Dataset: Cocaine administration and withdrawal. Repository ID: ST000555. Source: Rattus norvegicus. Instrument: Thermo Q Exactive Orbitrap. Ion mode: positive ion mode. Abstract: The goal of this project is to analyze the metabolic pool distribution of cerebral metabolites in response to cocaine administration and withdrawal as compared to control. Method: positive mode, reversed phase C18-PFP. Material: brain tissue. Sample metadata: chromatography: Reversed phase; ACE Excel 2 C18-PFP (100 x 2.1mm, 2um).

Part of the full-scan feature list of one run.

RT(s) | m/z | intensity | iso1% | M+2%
223 | 363.3 | 4.5e4 | - | -
223 | 362.2 | 4.2e4 | - | -
223 | 320.7 | 4.2e4 | - | -
223 | 290.0 | 4.2e4 | - | -
223 | 827.7 | 3.8e4 | - | -
223 | 311.1 | 3.4e4 | - | -
223 | 319.3 | 3.4e4 | - | -
223 | 411.1 | 3.2e4 | - | -
223 | 805.7 | 7.7e4 | - | -
223 | 345.2 | 4.6e4 | - | -
223 | 148.1 | 3.6e4 | - | -
223 | 377.1 | 1.4e5 | - | -
223 | 361.2 | 9.5e4 | - | -
223 | 379.0 | 8.0e4 | 31 | 20
223 | 562.2 | 4.8e4 | - | -
223 | 346.3 | 3.4e4 | - | -
223 | 725.0 | 3.4e4 | - | -
224 | 376.1 | 9.4e4 | - | -
224 | 95.3 | 3.8e4 | - | -
224 | 806.4 | 3.6e4 | - | -
224 | 713.9 | 3.6e4 | - | -
225 | 954.6 | 8.4e4 | - | -
225 | 276.2 | 4.9e4 | - | -
225 | 923.9 | 3.9e4 | - | -
225 | 660.6 | 3.5e4 | - | -
225 | 375.2 | 5.7e4 | - | -
225 | 924.5 | 4.1e4 | 61 | -
225 | 392.0 | 3.5e4 | - | -
225 | 868.6 | 3.4e4 | - | -
225 | 95.6 | 8.8e4 | - | -
225 | 874.5 | 8.1e4 | - | -
225 | 438.3 | 6.9e4 | 30 | -
225 | 436.6 | 4.2e4 | - | -
225 | 831.7 | 3.8e4 | - | -
225 | 661.4 | 3.5e4 | - | -
226 | 749.6 | 4.4e4 | - | -
226 | 874.0 | 6.3e4 | - | -
226 | 428.2 | 5.8e4 | - | -
226 | 313.2 | 5.1e4 | - | -
226 | 585.0 | 4.5e4 | - | -
226 | 437.4 | 4.5e4 | - | -
226 | 854.1 | 3.9e4 | 44 | -
226 | 880.6 | 3.4e4 | - | -
226 | 800.2 | 3.4e4 | - | -
226 | 964.8 | 3.1e4 | - | -
227 | 881.6 | 6.5e4 | - | -
227 | 934.6 | 4.7e4 | - | -
227 | 275.3 | 3.6e4 | - | -
227 | 903.7 | 6.1e4 | 56 | -
227 | 194.2 | 4.4e4 | - | -
227 | 193.2 | 4.3e4 | - | -
227 | 331.2 | 3.3e4 | - | -
228 | 883.1 | 1.2e5 | - | -
228 | 899.2 | 1.0e5 | 64 | -
228 | 897.3 | 1.0e5 | - | -
228 | 887.5 | 9.0e4 | - | -
228 | 856.2 | 7.7e4 | - | -
228 | 928.2 | 6.9e4 | - | -
228 | 866.8 | 5.8e4 | - | -
228 | 891.6 | 5.8e4 | - | -
228 | 892.9 | 5.5e4 | - | -
228 | 901.3 | 3.9e4 | - | -
228 | 959.1 | 3.6e4 | - | -
228 | 607.5 | 3.2e4 | - | -
228 | 848.2 | 9.8e4 | - | -
228 | 889.5 | 9.7e4 | 32 | -
228 | 879.3 | 7.5e4 | - | -
228 | 893.9 | 6.4e4 | 64 | -
228 | 885.0 | 4.3e4 | - | -
228 | 912.3 | 4.2e4 | 60 | -
228 | 974.4 | 4.0e4 | - | -
228 | 340.3 | 3.2e4 | - | -
228 | 896.8 | 8.6e4 | 59 | -
228 | 165.1 | 7.9e4 | - | -
228 | 871.6 | 5.8e4 | - | -
228 | 230.1 | 5.8e4 | - | -
228 | 898.8 | 4.7e4 | - | -
228 | 460.3 | 4.5e4 | - | -
228 | 843.2 | 4.0e4 | - | -
228 | 909.7 | 3.8e4 | - | -
228 | 878.8 | 3.3e4 | - | -
229 | 228.0 | 1.3e5 | 22 | -
229 | 998.3 | 1.1e5 | - | -
229 | 606.4 | 6.5e4 | - | -
229 | 211.1 | 5.8e4 | - | -
229 | 832.4 | 4.3e4 | - | -
229 | 458.9 | 1.1e5 | - | -
229 | 755.9 | 3.9e4 | - | -
229 | 315.1 | 3.8e4 | - | -
229 | 233.2 | 3.5e4 | - | -
229 | 96.0 | 1.4e5 | - | -
229 | 876.1 | 7.9e4 | 40 | 25
229 | 351.1 | 5.3e4 | - | -
229 | 930.4 | 5.1e4 | 44 | -
229 | 862.5 | 3.7e4 | - | -
229 | 870.1 | 3.6e4 | - | -
230 | 872.7 | 4.6e4 | - | -
230 | 315.3 | 4.0e4 | - | -
230 | 813.1 | 4.0e4 | 46 | -
230 | 862.9 | 3.9e4 | - | -
230 | 875.8 | 3.8e4 | - | -
230 | 316.2 | 3.3e4 | - | -
230 | 206.1 | 1.4e5 | - | -
230 | 857.8 | 7.9e4 | 79 | -
230 | 333.2 | 6.5e4 | - | -
230 | 317.3 | 5.3e4 | - | -
230 | 872.1 | 3.7e4 | - | -
230 | 929.9 | 3.3e4 | - | -
231 | 857.6 | 9.9e4 | 63 | -
231 | 779.6 | 7.3e4 | - | -
231 | 189.1 | 5.1e4 | - | -
231 | 455.4 | 4.0e4 | - | -
231 | 207.0 | 3.8e4 | - | -
231 | 157.2 | 3.5e4 | - | -
231 | 659.7 | 3.2e4 | - | -
231 | 208.2 | 3.2e4 | - | -
231 | 714.8 | 4.9e4 | 38 | -
231 | 629.1 | 4.7e4 | - | -
232 | 303.2 | 1.3e5 | 29 | -
232 | 352.1 | 9.4e4 | 34 | -
232 | 620.9 | 6.1e4 | 55 | -
232 | 402.1 | 5.8e4 | - | -
232 | 926.8 | 4.9e4 | - | -
232 | 403.2 | 3.4e4 | - | -
232 | 299.4 | 3.2e4 | - | -
232 | 625.9 | 1.4e5 | - | -
232 | 625.0 | 1.1e5 | - | -
232 | 480.8 | 9.6e4 | - | -
232 | 627.1 | 9.4e4 | - | -
232 | 334.2 | 9.0e4 | - | -
232 | 619.9 | 8.8e4 | - | -
232 | 324.3 | 8.6e4 | - | -
232 | 401.1 | 6.5e4 | - | -
232 | 628.3 | 6.3e4 | - | -
232 | 391.1 | 6.0e4 | 37 | -
232 | 412.2 | 6.0e4 | 37 | -
232 | 325.2 | 5.2e4 | - | -
232 | 410.1 | 5.1e4 | - | -
232 | 472.2 | 4.9e4 | - | -
232 | 966.3 | 4.8e4 | - | -
232 | 404.1 | 4.5e4 | - | -
232 | 960.5 | 3.9e4 | 50 | -
232 | 656.3 | 3.6e4 | - | -
232 | 657.3 | 3.5e4 | - | -
232 | 411.2 | 3.5e4 | - | -
232 | 392.0 | 3.5e4 | - | -
232 | 497.0 | 3.2e4 | 34 | -
232 | 833.8 | 3.2e4 | - | -
232 | 925.1 | 3.1e4 | - | -
232 | 725.1 | 7.3e4 | - | -
232 | 650.5 | 6.7e4 | 49 | -
232 | 850.0 | 5.2e4 | - | -
232 | 526.3 | 3.7e4 | 56 | -
232 | 623.8 | 3.4e4 | - | -
232 | 134.2 | 3.3e4 | - | -
233 | 850.9 | 5.8e4 | - | -
233 | 980.5 | 3.3e4 | - | -
233 | 190.1 | 6.2e4 | - | -
233 | 975.9 | 4.7e4 | - | -
233 | 740.8 | 4.0e4 | - | -
233 | 335.2 | 3.8e4 | - | -
233 | 981.2 | 3.2e4 | - | -
234 | 195.1 | 9.2e4 | - | -
234 | 222.1 | 6.9e4 | - | -
234 | 504.2 | 7.2e4 | 30 | -
234 | 164.1 | 5.7e4 | - | -
234 | 125.1 | 3.6e4 | - | -
234 | 512.1 | 1.4e5 | - | -
234 | 147.1 | 8.2e4 | - | -
234 | 832.3 | 6.2e4 | - | -
234 | 845.7 | 4.1e4 | - | -
234 | 494.3 | 3.6e4 | - | -
235 | 839.2 | 6.7e4 | - | -
235 | 836.5 | 5.8e4 | - | -
235 | 843.4 | 5.0e4 | - | -
235 | 224.1 | 5.0e4 | - | -
235 | 842.3 | 4.4e4 | - | -
235 | 274.2 | 3.6e4 | - | -
235 | 672.6 | 3.2e4 | - | -
235 | 832.9 | 1.4e5 | - | -
235 | 846.3 | 9.4e4 | - | -
235 | 842.9 | 6.2e4 | 76 | -
235 | 848.4 | 5.7e4 | 78 | -
235 | 818.8 | 4.9e4 | 47 | -
235 | 837.1 | 4.8e4 | - | -
235 | 970.0 | 3.7e4 | - | -
235 | 999.4 | 3.7e4 | - | -
235 | 901.8 | 3.6e4 | - | -
235 | 454.4 | 3.5e4 | - | -
235 | 879.6 | 3.1e4 | - | -
236 | 212.0 | 1.5e5 | - | -
236 | 972.4 | 8.9e4 | 88 | -
236 | 294.2 | 7.8e4 | 29 | -
236 | 838.7 | 7.0e4 | - | -
236 | 159.2 | 5.3e4 | - | -
236 | 892.4 | 3.7e4 | - | -
236 | 191.2 | 3.5e4 | - | -
236 | 904.5 | 3.2e4 | - | -
236 | 293.1 | 1.1e5 | - | -
236 | 146.3 | 8.5e4 | - | -
